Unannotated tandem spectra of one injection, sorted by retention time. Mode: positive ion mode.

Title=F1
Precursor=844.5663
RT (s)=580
- 844.5657   100
- 842.5414   1
- 828.0336   1
- 827.7810   1
- 820.5314   1
- 820.1962   2
- 819.8593   3
- 819.5225   2
- 819.2122   1
- 818.8825   1
- 818.5485   3
- 818.2126   5
- 817.8759   2
- 803.8707   1
- 803.5439   2
- 803.2045   2
- 802.8681   2
- 200.9450   1

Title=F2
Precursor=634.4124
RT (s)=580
- 634.4132   100
- 632.3979   3
- 632.1501   5
- 631.8966   10
- 631.6464   11
- 631.5132   3
- 631.3971   13
- 620.3835   3
- 619.4064   2
- 618.9034   2
- 329.1497   4
- 294.8554   3
- 255.1148   2
- 226.9471   6
- 195.0948   2
- 158.9609   3
- 137.0552   3
- 123.0391   4

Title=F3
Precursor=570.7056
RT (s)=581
- 570.7051   100
- 329.1497   3
- 309.1622   3
- 267.1152   3
- 255.1147   4
- 253.1013   3
- 251.1204   3
- 237.1048   4
- 223.0901   3
- 221.1068   2
- 211.0901   3
- 209.0730   5
- 200.9472   3
- 197.0755   4
- 193.0797   3
- 181.0784   5
- 137.0542   7
- 123.0389   9

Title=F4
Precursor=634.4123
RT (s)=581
- 634.4138   100
- 632.3965   2
- 632.1529   3
- 631.8958   6
- 631.6461   9
- 631.4771   3
- 631.3972   9
- 620.6406   2
- 620.3868   2
- 618.9021   2
- 329.1503   3
- 255.1147   2
- 226.9465   3
- 197.0736   2
- 181.0803   2
- 158.9612   2
- 137.0532   2
- 123.0378   2

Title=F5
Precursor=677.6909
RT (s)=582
- 677.6917   100
- 675.5045   4
- 675.4133   2
- 666.6954   3
- 666.4314   3
- 634.7477   3
- 634.4092   3
- 634.0792   3
- 336.9187   6
- 255.1135   2
- 253.0966   2
- 237.1047   3
- 226.9448   2
- 200.9474   17
- 197.0734   2
- 193.0788   2
- 137.0542   2
- 123.0391   5

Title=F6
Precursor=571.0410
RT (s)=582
- 571.0392   100
- 569.3014   7
- 295.1431   3
- 269.1303   3
- 267.1180   3
- 255.1147   5
- 253.0982   4
- 251.1182   5
- 237.1061   5
- 223.0903   4
- 209.0749   5
- 200.9482   4
- 197.0737   4
- 195.0949   4
- 184.8862   4
- 181.0798   5
- 137.0529   4
- 123.0389   12

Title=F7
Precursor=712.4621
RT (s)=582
- 712.4612   100
- 710.9579   4
- 710.8401   2
- 710.7070   3
- 710.4545   3
- 709.4318   2
- 692.4498   2
- 692.2029   1
- 678.1849   2
- 677.9326   2
- 677.6948   2
- 677.4437   1
- 237.1038   2
- 209.0740   1
- 197.0713   1
- 195.0946   1
- 181.0781   2
- 123.0388   3

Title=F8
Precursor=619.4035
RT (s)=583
- 619.4036   100
- 617.4668   3
- 558.0066   11
- 541.0054   3
- 539.9949   32
- 477.9811   12
- 475.9851   8
- 455.9745   8
- 415.9654   4
- 413.9680   6
- 395.9612   3
- 393.9616   8
- 351.9520   3
- 331.9466   3
- 329.1502   2
- 274.9250   2
- 181.0792   2
- 123.0385   4

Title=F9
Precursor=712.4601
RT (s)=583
- 712.4598   100
- 710.7141   3
- 710.4666   3
- 699.4500   1
- 692.4515   1
- 692.1992   2
- 677.6958   2
- 677.4358   1
- 255.1130   1
- 253.0974   1
- 237.1062   2
- 226.9444   1
- 223.0878   2
- 200.9469   2
- 197.0757   1
- 195.0941   1
- 193.0821   1
- 123.0399   2

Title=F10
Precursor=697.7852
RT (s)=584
- 697.7853   100
- 679.4341   4
- 679.1725   3
- 678.9273   2
- 678.4363   2
- 678.1915   5
- 677.9407   10
- 677.6928   10
- 677.4382   5
- 666.9338   2
- 666.6860   3
- 666.4341   2
- 329.1484   2
- 253.0973   1
- 237.1067   2
- 226.9469   3
- 181.0772   2
- 123.0383   3

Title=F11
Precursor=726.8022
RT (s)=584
- 726.8003   80
- 725.2216   100
- 724.9714   62
- 714.7160   6
- 714.4647   10
- 714.2121   10
- 713.9612   5
- 123.0384   3

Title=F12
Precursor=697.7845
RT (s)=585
- 697.7839   100
- 679.6705   1
- 679.4247   1
- 679.1763   2
- 678.4478   2
- 678.1890   3
- 677.9418   5
- 677.6915   7
- 677.4396   4
- 666.9355   2
- 666.6856   1
- 666.4338   1
- 337.1543   1
- 267.1167   1
- 255.1131   1
- 237.1031   2
- 226.9453   1
- 123.0389   2

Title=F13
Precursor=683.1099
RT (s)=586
- 683.1094   100
- 681.4440   3
- 681.1969   3
- 680.9432   2
- 679.6821   2
- 679.4279   2
- 668.6757   2
- 668.4218   2
- 668.1678   2
- 667.9203   2
- 667.4402   2
- 667.1880   5
- 666.9354   9
- 666.6860   11
- 666.4299   9
- 267.1123   1
- 137.0540   2
- 123.0385   4

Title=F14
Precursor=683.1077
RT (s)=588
- 683.1084   100
- 681.4391   4
- 681.1973   4
- 680.9480   4
- 679.4404   2
- 668.6713   1
- 668.4173   2
- 668.1730   1
- 667.9164   2
- 667.4360   3
- 667.1851   4
- 666.9366   9
- 666.6848   10
- 666.4297   6
- 323.1387   1
- 211.0894   2
- 137.0534   1
- 123.0377   3

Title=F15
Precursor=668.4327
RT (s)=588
- 668.4334   100
- 666.6846   96
- 666.4343   57
- 655.9274   4
- 655.6768   6
- 655.4241   4

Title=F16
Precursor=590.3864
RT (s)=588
- 590.3859   100
- 588.5380   34
- 588.4819   4
- 587.8668   3
- 587.6191   4
- 587.5364   74
- 529.4439   3
- 255.1164   3
- 252.8695   3
- 197.0717   2
- 195.0942   3
- 137.0536   2
- 123.0388   4

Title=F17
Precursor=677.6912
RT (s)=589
- 677.6895   100
- 666.6824   5
- 657.6606   5
- 657.4082   8
- 654.0869   8
- 653.7574   22
- 653.4225   20
- 646.4054   4
- 336.9174   8
- 329.1463   5
- 226.9487   7
- 209.0714   5
- 200.9473   25
- 197.0739   5
- 195.0962   5
- 184.8841   5
- 137.0526   5
- 123.0383   7

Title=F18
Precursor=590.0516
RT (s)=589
- 590.0511   100
- 588.5386   25
- 588.4553   2
- 587.6116   3
- 587.5353   61
- 529.4465   2
- 329.1465   2
- 252.8701   2
- 195.0937   2
- 181.0772   2
- 137.0540   3
- 123.0383   5

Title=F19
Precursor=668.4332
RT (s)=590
- 668.4324   100
- 666.6838   68
- 666.4338   47
- 655.9290   3
- 655.6791   4
- 655.4296   5
- 195.0942   2

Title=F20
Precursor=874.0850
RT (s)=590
- 874.0856   100
- 872.5752   7
- 871.5346   1
- 854.5491   1
- 854.2145   1
- 853.8767   1
- 853.5432   1
- 852.9077   2
- 852.5688   3
- 852.2352   6
- 851.8966   7
- 851.5672   4
- 817.8787   1
- 817.5456   1
- 803.2003   1
- 802.8715   1
- 226.9468   1
- 123.0382   1

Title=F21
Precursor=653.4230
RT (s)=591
- 653.4236   100
- 635.6453   1
- 635.3969   2
- 635.1517   6
- 634.9006   5
- 504.3236   1
- 417.2547   1
- 380.2372   1
- 295.1404   1
- 237.1046   1
- 226.9443   1
- 223.0867   2
- 221.1077   2
- 197.0714   2
- 193.0794   2
- 181.0806   1
- 137.0552   1
- 123.0389   2

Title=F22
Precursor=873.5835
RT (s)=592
- 873.5833   100
- 871.5743   1
- 854.2099   1
- 853.8730   1
- 853.5521   1
- 852.8989   1
- 852.5702   4
- 852.2322   8
- 851.8976   7
- 851.5645   5
- 824.8608   1
- 824.5228   1
- 818.2066   1
- 817.5449   1
- 803.2027   1
- 802.8701   1
- 226.9466   1
- 123.0378   1

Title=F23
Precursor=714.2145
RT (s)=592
- 714.2125   100
- 712.6924   2
- 712.4537   5
- 712.1204   2
- 711.7822   4
- 711.4578   3
- 711.4059   2
- 703.2111   2
- 702.9528   3
- 668.4293   2
- 329.1496   2
- 237.1003   2
- 209.0721   2
- 197.0725   2
- 195.0930   2
- 181.0809   2
- 137.0527   3
- 123.0392   3

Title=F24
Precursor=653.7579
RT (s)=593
- 653.7578   100
- 635.8958   1
- 635.6458   1
- 635.4023   3
- 635.1510   3
- 634.9024   2
- 633.9123   2
- 329.1489   2
- 295.1425   2
- 255.1145   2
- 253.1001   2
- 237.0997   2
- 200.9466   2
- 197.0748   3
- 193.0779   2
- 181.0780   2
- 137.0528   2
- 123.0376   3

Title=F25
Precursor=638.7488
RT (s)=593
- 638.7480   100
- 635.9023   3
- 635.6473   8
- 635.4006   8
- 624.1381   3
- 623.8960   2
- 325.1570   2
- 295.1413   2
- 295.1096   2
- 283.2578   2
- 237.1034   2
- 221.1083   3
- 200.9470   3
- 193.0795   3
- 179.0632   2
- 158.9597   2
- 137.0530   2
- 123.0380   5

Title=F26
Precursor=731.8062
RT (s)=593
- 731.8049   100
- 729.5768   2
- 729.4791   2
- 729.3817   1
- 729.2123   2
- 728.9805   2
- 728.6164   1
- 728.4788   1
- 715.2120   1
- 714.9630   4
- 714.7145   6
- 714.4617   10
- 714.2122   13
- 713.9624   7
- 703.2063   2
- 320.8581   1
- 237.1010   1
- 123.0386   2

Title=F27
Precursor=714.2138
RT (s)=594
- 714.2128   100
- 712.4608   3
- 712.1212   4
- 711.7846   8
- 711.4445   5
- 711.3400   2
- 711.1129   2
- 703.2097   2
- 694.1864   2
- 693.9308   2
- 677.6851   2
- 237.1037   2
- 235.1234   2
- 223.0881   2
- 197.0740   3
- 181.0780   2
- 137.0514   3
- 123.0383   3

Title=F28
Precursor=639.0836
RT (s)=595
- 639.0823   100
- 637.3820   1
- 637.3265   1
- 635.8928   1
- 635.6525   2
- 624.3967   1
- 623.8907   2
- 329.1468   1
- 277.1319   1
- 237.1016   2
- 209.0715   2
- 200.9472   3
- 197.0722   2
- 195.0949   3
- 181.0804   3
- 163.0681   2
- 137.0533   1
- 123.0388   4

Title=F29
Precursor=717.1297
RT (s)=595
- 717.1301   100
- 715.5551   2
- 715.4614   5
- 715.2164   7
- 714.9648   13
- 714.7144   32
- 714.4637   47
- 714.2128   59
- 713.9626   40
- 703.9579   2
- 703.7086   3
- 703.4564   9
- 703.2056   9
- 702.9554   8
- 670.3947   3

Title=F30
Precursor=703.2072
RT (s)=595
- 703.2067   100
- 701.5547   4
- 701.4413   2
- 700.4669   4
- 699.9636   4
- 691.9494   3
- 688.6948   3
- 683.4379   2
- 682.9341   3
- 682.6740   4
- 666.9349   3
- 329.1492   2
- 226.9444   10
- 209.0717   3
- 197.0734   3
- 158.9588   4
- 137.0527   3
- 123.0383   5

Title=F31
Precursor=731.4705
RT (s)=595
- 731.4695   100
- 729.5833   4
- 729.4752   2
- 729.4422   2
- 729.3171   2
- 728.9851   3
- 728.7216   2
- 728.4684   3
- 725.4489   2
- 715.4399   2
- 714.9622   4
- 714.7123   8
- 714.4620   13
- 714.2166   20
- 713.9621   12
- 703.2040   2
- 255.1137   2
- 123.0384   2

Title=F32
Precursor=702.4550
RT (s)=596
- 702.4541   100
- 700.4416   2
- 699.9624   4
- 699.6997   2
- 699.5326   2
- 699.4709   10
- 699.3186   2
- 698.9702   13
- 682.9273   3
- 682.6836   4
- 682.4245   2
- 329.1499   2
- 237.1032   2
- 226.9453   6
- 195.0950   2
- 181.0777   2
- 137.0531   2
- 123.0400   2

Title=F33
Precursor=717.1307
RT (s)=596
- 717.1296   100
- 715.4584   3
- 715.2136   6
- 714.9626   18
- 714.7138   33
- 714.4625   52
- 714.2114   60
- 713.9625   42
- 703.9576   2
- 703.7077   4
- 703.4577   10
- 703.2049   14
- 702.9554   8
- 702.3916   2

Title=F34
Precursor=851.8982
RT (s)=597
- 851.8973   100
- 849.5515   1
- 810.1901   1
- 809.8606   1
- 809.5167   1
- 804.2014   1
- 803.8679   2
- 803.5390   4
- 803.2031   7
- 802.8672   4
- 796.1685   1
- 795.5084   1
- 795.1761   3
- 794.8337   2
- 378.9025   1
- 310.9213   1
- 200.9482   1
- 123.0379   1

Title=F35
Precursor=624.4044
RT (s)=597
- 624.4065   33
- 622.0150   100
- 558.0049   4
- 539.9949   13
- 477.9782   5

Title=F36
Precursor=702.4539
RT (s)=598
- 702.4531   100
- 700.4671   2
- 700.4377   2
- 699.9683   4
- 699.5292   2
- 699.4681   7
- 698.9713   7
- 698.4739   2
- 683.1790   2
- 682.9256   2
- 682.6780   3
- 682.4297   2
- 255.1128   2
- 226.9455   4
- 209.0734   2
- 181.0779   2
- 158.9591   2
- 123.0385   3

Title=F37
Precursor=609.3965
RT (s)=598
- 609.3967   100
- 607.3961   1
- 606.4151   1
- 336.9203   2
- 329.1484   1
- 267.1104   1
- 255.1110   1
- 251.1184   1
- 237.1039   2
- 223.0870   1
- 200.9468   14
- 197.0732   1
- 195.0946   1
- 193.0784   2
- 181.0788   2
- 179.0612   1
- 137.0552   2
- 123.0383   2

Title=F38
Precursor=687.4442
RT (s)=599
- 687.4438   100
- 685.5505   2
- 685.4237   5
- 685.3611   2
- 671.9177   3
- 671.6688   5
- 671.4167   5
- 667.1854   2
- 666.9323   2
- 666.6846   2
- 655.4229   2
- 329.1490   2
- 311.1376   2
- 255.1105   2
- 197.0710   2
- 195.0941   2
- 181.0774   2
- 123.0384   2

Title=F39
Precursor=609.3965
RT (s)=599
- 609.3961   100
- 607.8965   7
- 447.2787   1
- 336.9150   1
- 329.1486   1
- 295.1450   1
- 295.1103   1
- 237.1050   2
- 226.9455   1
- 209.0755   1
- 207.0934   1
- 200.9461   7
- 195.0941   1
- 193.0778   1
- 181.0792   1
- 158.9604   1
- 137.0524   1
- 123.0381   4

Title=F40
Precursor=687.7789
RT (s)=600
- 687.7776   100
- 685.5574   2
- 685.4197   3
- 685.3401   1
- 672.1724   2
- 671.9194   2
- 671.6699   3
- 671.4197   3
- 655.4263   1
- 329.1486   2
- 255.1100   1
- 253.0994   1
- 237.1017   2
- 226.9429   1
- 197.0717   1
- 193.0763   2
- 181.0787   2
- 123.0379   3

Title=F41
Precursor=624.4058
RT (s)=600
- 624.4057   25
- 622.9033   3
- 622.6552   4
- 622.4045   4
- 622.0134   100
- 558.0025   4
- 539.9950   12
- 477.9771   4

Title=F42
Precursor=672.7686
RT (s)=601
- 672.7686   100
- 670.9388   3
- 670.6885   3
- 670.4396   8
- 670.1868   8
- 669.9347   8
- 669.4490   2
- 660.6641   2
- 656.1732   5
- 655.9268   4
- 655.6734   7
- 655.4274   5
- 237.1033   2
- 200.9465   7
- 197.0725   2
- 181.0770   3
- 137.0530   3
- 123.0390   2

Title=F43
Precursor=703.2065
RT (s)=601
- 703.2046   100
- 701.5582   3
- 701.4138   20
- 700.4677   2
- 699.9573   2
- 692.1964   2
- 691.9471   2
- 329.1511   3
- 255.1145   1
- 251.1164   2
- 226.9456   6
- 209.0733   2
- 197.0722   2
- 195.0923   1
- 193.0795   2
- 158.9612   2
- 137.0528   3
- 123.0381   4

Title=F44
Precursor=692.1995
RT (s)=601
- 692.1977   100
- 689.4399   5
- 689.1172   7
- 688.9413   3
- 688.7787   15
- 688.4490   11
- 673.7642   3
- 673.4337   7
- 673.1042   16
- 672.7667   18
- 660.9165   3
- 329.1495   4
- 237.1059   3
- 226.9458   3
- 200.9457   3
- 181.0785   3
- 137.0524   3
- 123.0379   3

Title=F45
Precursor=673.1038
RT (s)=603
- 673.1032   100
- 671.5424   3
- 671.4253   3
- 671.3664   8
- 671.1924   2
- 670.9391   2
- 670.6879   4
- 670.4378   12
- 670.1851   10
- 669.9332   7
- 656.1794   3
- 655.9254   5
- 655.6741   6
- 655.4244   5
- 200.9468   7
- 181.0778   2
- 137.0541   2
- 123.0386   3

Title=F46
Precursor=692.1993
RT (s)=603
- 692.1990   100
- 689.6752   2
- 689.4384   3
- 689.1151   4
- 688.9420   2
- 688.7833   4
- 688.4462   5
- 674.1109   2
- 673.7714   2
- 673.4381   6
- 673.1020   11
- 672.7675   15
- 329.1482   4
- 235.1250   2
- 226.9433   4
- 216.9186   2
- 197.0733   2
- 123.0372   5

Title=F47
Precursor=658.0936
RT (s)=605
- 658.0928   100
- 656.4308   9
- 656.1758   25
- 655.9255   41
- 655.6776   52
- 655.5494   3
- 655.4236   29
- 645.1686   3
- 644.9199   3
- 644.6712   4
- 644.4185   3
- 638.9020   4
- 638.6511   4
- 638.3970   3
- 197.0715   2
- 195.0936   2
- 137.0529   2
- 123.0371   4

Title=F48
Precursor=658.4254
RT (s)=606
- 658.4249   100
- 656.6769   4
- 656.5374   2
- 656.4255   9
- 656.1730   22
- 655.9243   38
- 655.6731   44
- 655.5467   4
- 655.4210   33
- 645.1673   2
- 644.9167   2
- 644.6703   4
- 644.4142   3
- 638.6448   4
- 638.3974   4
- 329.1494   3
- 197.0707   2
- 123.0373   5

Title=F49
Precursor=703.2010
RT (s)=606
- 703.2021   100
- 701.5485   3
- 701.4138   3
- 700.9576   1
- 700.5742   2
- 700.4473   2
- 692.1900   3
- 691.9442   4
- 686.4326   2
- 658.7522   1
- 658.4249   2
- 658.0963   2
- 226.9442   8
- 200.9476   2
- 197.0720   2
- 158.9610   2
- 137.0524   3
- 123.0363   2

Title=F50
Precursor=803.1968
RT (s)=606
- 803.1963   100
- 801.4996   1
- 801.1829   2
- 800.8448   3
- 800.5100   7
- 800.1783   13
- 799.8447   15
- 799.5082   9
- 791.4756   1
- 784.5005   1
- 784.2457   2
- 784.0003   2
- 783.7470   2
- 780.8289   1
- 780.4946   2
- 761.4832   1
- 751.4818   1
- 226.9446   1

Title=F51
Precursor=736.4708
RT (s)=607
- 736.4724   100
- 727.1012   1
- 725.2145   2
- 724.9637   2
- 719.1964   1
- 703.6977   1
- 703.4532   3
- 703.2002   4
- 702.9498   2
- 692.4510   2
- 692.1997   1
- 226.9440   2
- 197.0714   1
- 195.0905   1
- 193.0775   1
- 181.0786   1
- 137.0515   1
- 123.0369   2

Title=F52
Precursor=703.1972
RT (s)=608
- 703.1972   100
- 701.5486   5
- 701.4208   4
- 701.3193   2
- 692.1854   2
- 691.9393   3
- 686.4242   2
- 686.1721   3
- 685.9100   2
- 329.1467   4
- 226.9416   7
- 200.9441   2
- 197.0714   3
- 195.0903   2
- 181.0761   3
- 158.9588   2
- 137.0529   2
- 123.0378   3

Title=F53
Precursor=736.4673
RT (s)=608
- 736.4666   100
- 734.4355   1
- 733.5424   1
- 733.3373   1
- 732.8184   2
- 725.2144   2
- 724.9615   1
- 717.9636   1
- 703.6985   2
- 703.4459   4
- 703.1948   4
- 702.9380   2
- 692.4429   1
- 692.1971   2
- 691.9341   1
- 226.9424   2
- 200.9427   1
- 197.0704   1

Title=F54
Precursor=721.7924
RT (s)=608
- 721.7924   100
- 719.9416   1
- 719.4468   3
- 719.1927   4
- 718.9406   2
- 704.4431   1
- 703.9476   3
- 703.6987   8
- 703.4484   14
- 703.1955   18
- 702.9460   11
- 692.4417   2
- 691.9395   2
- 686.4204   1
- 255.1075   1
- 226.9420   1
- 197.0700   2
- 123.0370   2

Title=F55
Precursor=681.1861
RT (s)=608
- 681.1846   100
- 679.4314   6
- 678.6211   3
- 678.4290   6
- 678.1012   2
- 677.7688   3
- 658.4207   8
- 658.0900   4
- 629.0704   3
- 267.1092   3
- 237.0996   3
- 226.9405   2
- 209.0722   2
- 197.0692   4
- 195.0917   3
- 193.0758   2
- 181.0753   2
- 123.0365   5

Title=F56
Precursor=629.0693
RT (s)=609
- 629.0690   100
- 627.5109   3
- 627.3859   5
- 627.3013   1
- 389.2360   1
- 329.1433   2
- 313.1466   1
- 311.1346   1
- 255.1106   1
- 253.0964   1
- 211.0851   1
- 197.0697   1
- 193.0758   1
- 181.0775   2
- 179.0593   1
- 137.0500   1
- 123.0369   3
- 90.9728   1

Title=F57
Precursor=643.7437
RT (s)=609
- 643.7448   100
- 642.1536   2
- 641.5348   3
- 641.4883   2
- 641.3100   4
- 640.9168   2
- 640.4011   3
- 627.8898   2
- 627.6238   2
- 329.1442   2
- 255.1102   3
- 237.0991   2
- 209.0687   2
- 200.9428   4
- 197.0697   3
- 181.0792   2
- 137.0528   4
- 123.0359   3

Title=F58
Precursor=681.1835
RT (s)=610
- 681.1819   100
- 679.4291   4
- 678.4234   5
- 678.0983   7
- 677.7648   6
- 666.9201   2
- 666.6757   2
- 664.4153   3
- 664.1541   3
- 658.4194   3
- 658.0847   2
- 255.1085   3
- 223.0854   2
- 211.0861   2
- 197.0704   3
- 179.0582   2
- 137.0502   3
- 123.0369   5

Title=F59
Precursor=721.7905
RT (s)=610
- 721.7896   100
- 719.4443   1
- 718.2037   2
- 704.4483   1
- 704.2021   2
- 703.9526   3
- 703.6971   9
- 703.4449   11
- 703.1946   22
- 702.9440   11
- 692.4348   2
- 692.1877   2
- 691.9355   2
- 681.1804   1
- 237.0978   1
- 226.9429   2
- 197.0705   1
- 123.0353   2

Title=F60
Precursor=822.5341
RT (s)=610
- 822.5356   100
- 821.0148   1
- 820.7604   1
- 820.5164   2
- 820.2599   2
- 820.0159   1
- 819.4834   1
- 813.3438   1
- 803.8624   2
- 803.5264   2
- 803.1898   4
- 802.8555   5
- 800.8417   1
- 800.5043   2
- 800.1707   4
- 799.8347   6
- 799.5023   4
- 226.9409   1

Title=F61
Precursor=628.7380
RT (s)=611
- 628.7375   100
- 329.1459   1
- 209.0702   1
- 197.0703   1
- 181.0763   1
- 123.0367   2

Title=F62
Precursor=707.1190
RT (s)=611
- 707.1189   100
- 705.4823   1
- 704.7020   1
- 704.4473   3
- 704.2009   7
- 703.9517   14
- 703.6994   22
- 703.4498   19
- 703.2021   4
- 692.9445   4
- 692.6933   7
- 692.4417   13
- 692.1932   12
- 691.9404   10
- 329.1423   1
- 200.9450   2
- 137.0529   1
- 123.0371   2

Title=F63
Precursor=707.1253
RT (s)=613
- 707.1252   100
- 704.4490   4
- 704.2078   7
- 703.9561   18
- 703.7072   26
- 703.4569   22
- 703.2050   6
- 692.9509   4
- 692.7029   8
- 692.4481   15
- 692.1978   19
- 691.9498   12
- 672.3678   2
- 670.4384   2
- 255.1114   2
- 200.9467   2
- 197.0725   2
- 123.0382   4

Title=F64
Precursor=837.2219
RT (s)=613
- 837.2231   100
- 834.5383   1
- 834.1992   1
- 833.9404   1
- 833.8758   1
- 833.7665   1
- 833.5477   1
- 822.2146   1
- 820.7767   1
- 820.5262   1
- 820.2761   1
- 815.1926   1
- 814.8593   2
- 814.5235   3
- 814.1967   1
- 785.5069   1
- 784.8502   1
- 226.9447   2

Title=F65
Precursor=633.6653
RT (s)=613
- 633.6631   100
- 631.5070   4
- 631.4009   5
- 631.1434   3
- 630.7490   4
- 630.4136   19
- 630.0847   27
- 629.7469   11
- 629.0778   3
- 571.4877   3
- 329.1487   4
- 226.9446   10
- 209.0747   4
- 195.0922   4
- 183.0551   3
- 181.0780   4
- 158.9597   6
- 123.0390   7

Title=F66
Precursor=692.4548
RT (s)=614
- 692.4542   100
- 690.5729   1
- 689.5474   1
- 681.4483   1
- 681.1958   2
- 680.9453   2
- 675.4309   2
- 675.1752   1
- 674.9265   1
- 329.1531   1
- 226.9468   2
- 209.0749   1
- 197.0745   1
- 195.0952   1
- 181.0810   1
- 158.9596   1
- 137.0515   1
- 123.0397   2

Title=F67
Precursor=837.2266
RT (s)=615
- 837.2276   100
- 835.6481   1
- 835.5345   1
- 834.8773   1
- 834.5477   2
- 834.2109   5
- 834.0844   1
- 833.8743   5
- 833.5420   3
- 822.5389   1
- 820.7828   1
- 815.2042   1
- 814.8687   1
- 814.5276   1
- 814.1895   1
- 784.8436   1
- 226.9458   1
- 123.0388   1

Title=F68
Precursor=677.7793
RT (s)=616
- 677.7791   100
- 675.6799   2
- 675.4263   7
- 675.1786   6
- 674.9247   4
- 664.1764   2
- 663.9265   2
- 659.4321   2
- 659.1816   2
- 658.9280   3
- 629.4139   1
- 329.1503   2
- 200.9485   7
- 197.0726   2
- 195.0957   2
- 193.0798   1
- 181.0784   1
- 123.0405   2

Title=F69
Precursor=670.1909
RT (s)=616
- 670.1889   100
- 667.4358   3
- 653.4201   8
- 653.1661   7
- 652.9113   5
- 648.7650   4
- 648.4269   5
- 648.0970   6
- 341.1516   3
- 329.1479   3
- 311.1435   3
- 251.1196   3
- 226.9467   4
- 209.0750   3
- 197.0746   4
- 181.0799   4
- 179.0648   3
- 123.0392   6

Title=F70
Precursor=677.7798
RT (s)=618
- 677.7803   100
- 675.6843   2
- 675.4330   5
- 675.1800   6
- 674.9297   4
- 664.1778   2
- 659.4321   3
- 659.1859   3
- 658.9319   3
- 642.4101   2
- 336.9215   3
- 329.1506   2
- 255.1167   2
- 226.9467   2
- 200.9487   8
- 197.0734   3
- 181.0795   2
- 123.0382   3

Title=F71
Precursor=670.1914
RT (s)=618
- 670.1911   100
- 653.4197   3
- 653.1708   2
- 649.0953   3
- 648.7631   6
- 648.4299   10
- 648.0942   11
- 647.4247   2
- 329.1512   4
- 311.1399   3
- 295.1457   3
- 237.1034   3
- 226.9462   4
- 209.0741   3
- 197.0736   3
- 195.0945   3
- 181.0817   3
- 123.0384   6

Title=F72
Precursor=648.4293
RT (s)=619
- 648.4290   100
- 645.5192   2
- 645.4254   5
- 645.1730   5
- 644.9253   8
- 644.6755   2
- 633.6697   3
- 633.4120   2
- 631.4087   2
- 631.1497   2
- 630.9006   2
- 629.0831   3
- 628.7488   2
- 329.1527   3
- 197.0734   2
- 193.0786   2
- 181.0812   3
- 123.0395   4

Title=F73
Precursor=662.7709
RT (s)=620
- 662.7704   100
- 660.1793   2
- 659.9361   5
- 659.6860   14
- 659.5950   2
- 659.4345   16
- 659.1836   19
- 658.9360   3
- 644.6726   3
- 329.1501   3
- 295.1446   2
- 237.1061   4
- 211.0894   3
- 197.0730   3
- 181.0783   3
- 158.9597   3
- 137.0539   3
- 123.0395   3

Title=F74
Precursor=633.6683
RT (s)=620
- 633.6666   100
- 632.1555   5
- 631.9060   6
- 631.6500   18
- 631.5153   5
- 631.4019   37
- 631.1520   41
- 630.9006   24
- 630.5385   8
- 630.0887   4
- 329.1508   8
- 255.1154   4
- 226.9469   13
- 209.0743   4
- 197.0745   5
- 181.0810   7
- 158.9588   7
- 123.0390   10

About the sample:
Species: Mus musculus
Mass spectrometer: maXis
Study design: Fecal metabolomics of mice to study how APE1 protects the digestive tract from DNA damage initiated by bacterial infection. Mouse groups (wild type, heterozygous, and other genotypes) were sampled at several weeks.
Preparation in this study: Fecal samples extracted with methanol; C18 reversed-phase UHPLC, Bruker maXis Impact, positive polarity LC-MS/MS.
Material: feces
Method: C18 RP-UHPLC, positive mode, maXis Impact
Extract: methanol
Data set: SEED Mouse Fecal
